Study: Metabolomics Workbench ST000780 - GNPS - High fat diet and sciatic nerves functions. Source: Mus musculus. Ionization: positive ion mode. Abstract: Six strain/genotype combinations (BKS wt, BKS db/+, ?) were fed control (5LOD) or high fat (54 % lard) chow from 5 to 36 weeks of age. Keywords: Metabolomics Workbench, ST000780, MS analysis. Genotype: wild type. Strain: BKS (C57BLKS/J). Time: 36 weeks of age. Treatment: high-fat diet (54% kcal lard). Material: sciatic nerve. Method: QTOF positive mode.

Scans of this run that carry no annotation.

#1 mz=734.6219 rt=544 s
Ion m/z,RA
734.6215,100
601.5168,34
437.3607,32
435.3452,31
184.0723,30
629.5499,14
407.3158,11
409.3344,6
717.6016,6
547.4769,4

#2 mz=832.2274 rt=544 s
Ion m/z,RA
690.6450,100
691.6500,69
832.2360,23
689.6415,11
184.0731,8
355.0699,5

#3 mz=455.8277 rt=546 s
Ion m/z,RA
321.2101,100
455.8326,34
407.3193,17
339.2212,7
163.0164,3
86.0974,3
322.2126,2

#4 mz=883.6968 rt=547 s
Ion m/z,RA
872.7069,100
883.6981,15
835.6147,13
184.0732,13
711.6246,8
873.7044,7
874.7154,2
689.6440,2
875.7154,2

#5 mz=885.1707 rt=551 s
Ion m/z,RA
873.7102,100
874.7137,85
872.7052,42
184.0726,39
875.7168,30
836.6181,13
837.6189,10
712.6262,8
835.6157,6
713.6280,5

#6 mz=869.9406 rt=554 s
Ion m/z,RA
866.6570,100
184.0726,84
844.6766,75
867.6618,29
851.7525,28
845.6844,20
810.6070,16
686.6129,11
865.7110,10
689.6975,9

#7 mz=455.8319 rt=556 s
Ion m/z,RA
321.2090,100
455.8325,25
407.3176,17
339.2213,8
163.0145,4
86.0987,3
320.1934,2

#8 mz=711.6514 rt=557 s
Ion m/z,RA
606.5515,100
410.3338,68
412.3497,66
578.5206,61
411.3450,49
409.3285,49
438.3640,40
437.3594,28
577.5214,11
605.5436,9

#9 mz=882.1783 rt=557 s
Ion m/z,RA
873.7087,100
872.7062,60
874.7114,50
184.0723,18
185.0748,2

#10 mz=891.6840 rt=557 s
Ion m/z,RA
891.6837,100
856.7411,64
574.4852,18
602.5191,17
576.5040,12
600.5054,9
573.4828,9
601.5148,8
874.7515,7
590.4488,7

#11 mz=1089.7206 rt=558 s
Ion m/z,RA
895.6935,100
1089.7262,22
894.6865,12
836.6280,6

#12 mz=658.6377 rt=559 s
Ion m/z,RA
640.6248,100
360.3514,16
658.6435,14

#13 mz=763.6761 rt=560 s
Ion m/z,RA
574.4881,100
492.4106,83
466.3946,77
602.5189,52
465.3933,49
491.4091,40
464.3815,38
573.4861,26
463.3740,24
184.0723,20

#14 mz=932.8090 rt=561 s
Ion m/z,RA
874.7158,100
873.7137,13
184.0732,7

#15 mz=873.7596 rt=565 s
Ion m/z,RA
184.0730,100
185.0756,36
870.9099,26
124.9997,7
609.4654,5
184.9627,4
688.6302,4
86.0975,3
608.4637,3

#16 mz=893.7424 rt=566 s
Ion m/z,RA
858.7603,100
576.5052,88
604.5349,57
575.5011,50
602.5203,49
578.5186,34
876.7693,29
603.5332,26
601.5143,22
577.5162,17

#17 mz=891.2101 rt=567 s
Ion m/z,RA
886.7257,100
872.7112,97
887.7269,96
873.7134,91
891.2036,76
591.4937,47
184.0735,40
603.5291,29
577.5189,26
617.5106,23

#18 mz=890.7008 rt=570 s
Ion m/z,RA
591.4971,100
617.5115,51
873.7394,44
872.7089,43
603.5337,42
886.7216,42
575.5016,38
619.5284,29
577.5167,24
184.0728,15

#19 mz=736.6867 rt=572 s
Ion m/z,RA
701.6379,100
736.6768,67
437.3976,53
339.2895,43
719.6413,10
184.0739,6
719.6753,5
423.3868,4
701.5836,3
363.3664,3

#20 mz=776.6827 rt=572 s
Ion m/z,RA
776.6725,100
661.6093,28
479.4067,17
477.3931,13
601.5165,11
505.4272,7
575.5004,6
491.4094,5
587.5023,5
603.5311,4

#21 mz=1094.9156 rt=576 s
Ion m/z,RA
1094.9066,100
1076.8853,23
977.8537,10
900.7357,7
195.0356,5
1077.9048,5
1059.8951,4
1018.8620,4
995.8607,4
628.6000,3

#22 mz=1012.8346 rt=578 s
Ion m/z,RA
1012.8430,100
612.5903,23
313.2735,15
551.5011,14
427.3040,11
594.5803,11
577.5169,10
640.6210,8
994.8585,4
401.2893,4

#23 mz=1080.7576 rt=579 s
Ion m/z,RA
1045.8817,100
886.7242,75
1063.8926,45
1080.7499,24
1004.8718,5
184.0728,4
603.5872,4
621.5994,3
602.5831,2
619.5826,2

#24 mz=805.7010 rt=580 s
Ion m/z,RA
805.6955,100
690.6442,54
59.0625,11
689.6401,10
745.6062,8
425.3983,6
321.2089,4
339.2863,4
788.6141,2
577.5189,2

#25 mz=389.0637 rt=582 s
Ion m/z,RA
195.0358,100
116.9678,28
371.0542,18
389.0665,6
134.9777,4

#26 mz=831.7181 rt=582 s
Ion m/z,RA
831.7104,100
690.6435,15
59.0628,12
184.0733,4
814.6598,2
395.4085,2
604.5338,1
689.6445,1
716.6562,1
394.4050,1

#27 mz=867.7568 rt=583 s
Ion m/z,RA
600.5046,100
570.4570,58
850.6974,57
599.5009,43
569.4547,29
572.4726,21
598.4886,16
571.4691,10
596.4745,10
597.4865,7

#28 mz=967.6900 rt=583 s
Ion m/z,RA
195.0361,100
967.6933,77
116.9669,5
901.7537,4
184.0746,3
949.8204,2
950.7489,2

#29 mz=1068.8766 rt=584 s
Ion m/z,RA
1068.8754,100
874.7153,22
1033.8781,18
1050.9045,13
1051.8868,9
873.7094,4
184.0730,1
622.6058,1
623.6061,1
621.6000,1

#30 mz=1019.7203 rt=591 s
Ion m/z,RA
195.0362,100
1019.7228,87
116.9681,6
825.6638,3
1016.4512,2

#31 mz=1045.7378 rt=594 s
Ion m/z,RA
195.0354,100
1045.7336,58
597.4822,8
599.4979,7
116.9674,4
877.7266,3

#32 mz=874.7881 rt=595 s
Ion m/z,RA
184.0729,100
689.6409,89
185.0757,14
871.9117,8
100.1124,7
186.0761,5

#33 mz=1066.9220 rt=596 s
Ion m/z,RA
1048.9058,100
640.6205,95
1066.9126,77
622.6102,38
872.7064,32
648.6265,27
666.6385,12
1031.8990,11
401.2883,11
620.5941,10

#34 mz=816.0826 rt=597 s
Ion m/z,RA
184.0733,100
124.9993,4
798.7510,2
797.6979,2
519.4282,2

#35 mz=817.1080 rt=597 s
Ion m/z,RA
184.0724,100
543.4372,9
185.0758,8
549.4824,6
573.4777,6
545.4514,6
575.5023,5
601.5154,4
547.4631,4
577.5173,3

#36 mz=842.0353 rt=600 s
Ion m/z,RA
184.0730,100
842.0283,22
575.4954,19
575.5126,14
569.4485,12
825.7091,11
824.7133,10
601.5338,6
571.4720,6
535.4844,5

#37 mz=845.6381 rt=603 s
Ion m/z,RA
574.4868,100
548.4719,87
573.4846,65
547.4694,63
828.7111,63
600.5042,51
572.4730,50
576.5036,45
546.4576,36
550.4890,34

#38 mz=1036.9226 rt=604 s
Ion m/z,RA
1018.8942,100
618.6202,14
599.4969,10
195.0367,9
264.2676,7
842.6631,6
597.4826,6
601.5110,6
977.7034,5
879.7413,5

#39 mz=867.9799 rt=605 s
Ion m/z,RA
561.4868,100
573.4866,67
587.4911,39
599.5054,25
587.5168,22
601.5270,21
559.4673,15
841.6998,14
864.8873,11
563.5002,9

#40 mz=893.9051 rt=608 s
Ion m/z,RA
587.4989,100
599.4976,71
585.4861,30
589.5098,22
828.6605,18
876.7485,16
620.5372,15
601.5167,15
619.5239,14
578.5228,13

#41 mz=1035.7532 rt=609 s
Ion m/z,RA
195.0353,100
1035.7500,76
116.9674,6
877.7111,5
265.2687,4
841.6501,3
635.6486,3
821.7601,3
264.2698,3
616.6288,3

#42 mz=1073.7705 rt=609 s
Ion m/z,RA
195.0352,100
1073.7615,64
116.9672,5
1032.9138,3
614.6238,2
1032.9407,2

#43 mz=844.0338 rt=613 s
Ion m/z,RA
184.0724,100
659.6086,8
808.6580,8
659.5849,7
547.4782,5
124.9987,4
86.1020,4

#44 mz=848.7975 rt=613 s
Ion m/z,RA
577.5070,100
575.4937,99
576.5035,92
574.4888,74
551.4919,74
550.4889,73
549.4796,67
548.4741,50
603.5235,40
831.7318,32

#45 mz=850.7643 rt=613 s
Ion m/z,RA
850.7650,100
577.5048,21
576.4969,19
578.5114,15
551.4890,14
550.4849,12
575.4930,11
552.4930,11
579.5151,10
549.4808,7

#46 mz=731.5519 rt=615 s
Ion m/z,RA
184.0737,100
339.2894,56
340.2897,51
393.2923,27
590.5625,23
392.2930,17
463.2985,14
295.3161,12
590.5394,10
713.6111,6

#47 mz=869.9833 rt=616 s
Ion m/z,RA
184.0748,100
573.5008,67
603.5277,35
686.6223,30
185.0737,28
537.4827,20

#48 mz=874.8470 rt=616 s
Ion m/z,RA
576.5042,100
577.5076,100
575.4956,91
601.5097,80
857.7465,79
603.5241,68
574.4901,66
600.5056,65
602.5213,60
573.4873,24

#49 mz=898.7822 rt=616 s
Ion m/z,RA
601.5126,100
881.7508,95
599.4978,87
898.7759,62
603.5262,25
863.7437,18
263.2369,13
339.2892,10
895.9043,9
337.2738,8

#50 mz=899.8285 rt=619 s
Ion m/z,RA
882.7518,100
602.5140,92
600.4993,86
601.5108,77
599.4956,68
604.5302,34
603.5329,25
864.7449,19
263.2357,10
896.8994,8

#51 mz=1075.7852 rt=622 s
Ion m/z,RA
195.0352,100
1075.7815,86
881.7470,15
116.9676,4
880.7488,2
1057.9208,2

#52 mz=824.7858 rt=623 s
Ion m/z,RA
551.4929,100
550.4896,85
579.5240,42
553.5090,32
578.5212,31
552.5046,30
524.4744,28
525.4773,27
549.4844,26
523.4692,11

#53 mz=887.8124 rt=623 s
Ion m/z,RA
590.5204,100
602.5198,86
588.5051,82
589.5175,52
870.7570,47
601.5144,43
587.5009,41
600.5052,26
599.4993,12
604.5383,6

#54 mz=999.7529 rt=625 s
Ion m/z,RA
195.0359,100
999.7405,63
939.7188,9
577.5016,6
116.9676,5
939.7593,4
142.1192,4
143.1192,4
940.7745,3
900.7247,3

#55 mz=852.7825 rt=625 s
Ion m/z,RA
852.7781,100
578.5113,21
579.5161,17
577.5059,14
553.5036,9
552.4944,8
576.5087,7
580.5201,7
554.5108,6
551.4916,5

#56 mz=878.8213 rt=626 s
Ion m/z,RA
578.5123,100
577.5070,87
579.5184,87
604.5249,69
603.5237,65
605.5327,56
580.5263,50
581.5231,35
576.5027,27
861.7707,19

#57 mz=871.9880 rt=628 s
Ion m/z,RA
184.0727,100
185.0759,9
813.6792,9
599.5185,9
868.8751,8
573.4781,7
575.5099,5
574.4931,5

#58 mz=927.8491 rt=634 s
Ion m/z,RA
628.5364,100
910.7910,82
630.5516,78
604.5358,51
627.5328,51
602.5206,43
629.5490,39
600.5050,31
603.5317,29
601.5178,25

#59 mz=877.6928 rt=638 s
Ion m/z,RA
578.5158,100
577.5128,86
604.5320,86
603.5292,67
576.5038,25
860.7726,14
580.5322,14
575.4999,14
606.5473,11
579.5298,9

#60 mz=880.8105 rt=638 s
Ion m/z,RA
880.8082,100
580.5253,30
579.5216,27
606.5414,20
581.5268,20
578.5167,15
607.5435,13
605.5382,13
604.5340,8
577.5150,6
